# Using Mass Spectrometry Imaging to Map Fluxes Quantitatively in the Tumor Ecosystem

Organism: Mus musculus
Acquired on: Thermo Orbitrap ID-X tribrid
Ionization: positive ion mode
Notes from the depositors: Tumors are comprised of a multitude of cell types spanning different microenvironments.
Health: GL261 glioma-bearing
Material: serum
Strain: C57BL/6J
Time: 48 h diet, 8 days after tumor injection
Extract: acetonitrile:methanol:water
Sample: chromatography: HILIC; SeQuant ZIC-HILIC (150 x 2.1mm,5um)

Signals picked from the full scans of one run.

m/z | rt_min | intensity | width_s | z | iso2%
207.089 | 6.82 | 9.3e4 | 9 | - | -
128.032 | 6.82 | 8.6e4 | 11 | - | -
206.085 | 6.82 | 7.6e4 | 11 | - | -
208.092 | 6.82 | 5.8e4 | 11 | - | -
89.043 | 6.82 | 5.6e4 | 11 | - | -
120.011 | 6.82 | 5.3e4 | 13 | - | -
184.027 | 6.82 | 4.0e4 | 11 | - | -
282.058 | 6.82 | 3.9e4 | 11 | - | -
91.049 | 6.82 | 3.5e4 | 11 | - | -
90.046 | 6.82 | 3.1e4 | 15 | - | -
211.093 | 6.82 | 3.1e4 | 9 | - | -
209.095 | 6.82 | 2.5e4 | 9 | - | -
78.046 | 6.82 | 2.4e4 | 11 | - | -
106.052 | 6.82 | 2.4e4 | 13 | - | -
227.064 | 6.82 | 1.9e4 | 9 | - | -
599.615 | 6.82 | 1.9e4 | 13 | 3 | -
210.099 | 6.82 | 1.8e4 | 9 | - | -
188.055 | 6.82 | 1.4e4 | 9 | - | -
602.959 | 6.82 | 1.3e4 | 11 | 3 | -
601.621 | 6.82 | 1.2e4 | 13 | - | -
279.093 | 6.82 | 9.5e3 | 162 | - | -
138.055 | 6.82 | 8.6e3 | 337 | - | -
122.071 | 6.82 | 8.1e3 | 20 | - | -
191.066 | 6.82 | 7.7e3 | 11 | - | -
212.128 | 6.82 | 6.8e3 | 50 | - | -
143.118 | 6.82 | 6.0e3 | 13 | - | -
282.139 | 6.86 | 1.5e5 | 9 | - | -
300.108 | 6.86 | 7.8e4 | 11 | - | -
283.142 | 6.86 | 7.7e4 | 9 | - | -
301.111 | 6.86 | 7.0e4 | 13 | - | -
299.104 | 6.86 | 5.8e4 | 13 | - | -
298.101 | 6.86 | 5.7e4 | 11 | - | -
216.063 | 6.86 | 5.1e4 | 11 | - | -
302.114 | 6.86 | 5.0e4 | 11 | - | -
303.118 | 6.86 | 3.8e4 | 13 | - | -
177.070 | 6.86 | 3.6e4 | 11 | - | -
178.073 | 6.86 | 3.2e4 | 9 | - | -
284.146 | 6.86 | 3.2e4 | 9 | - | -
176.067 | 6.86 | 2.8e4 | 11 | - | -
177.123 | 6.86 | 2.6e4 | 13 | - | -
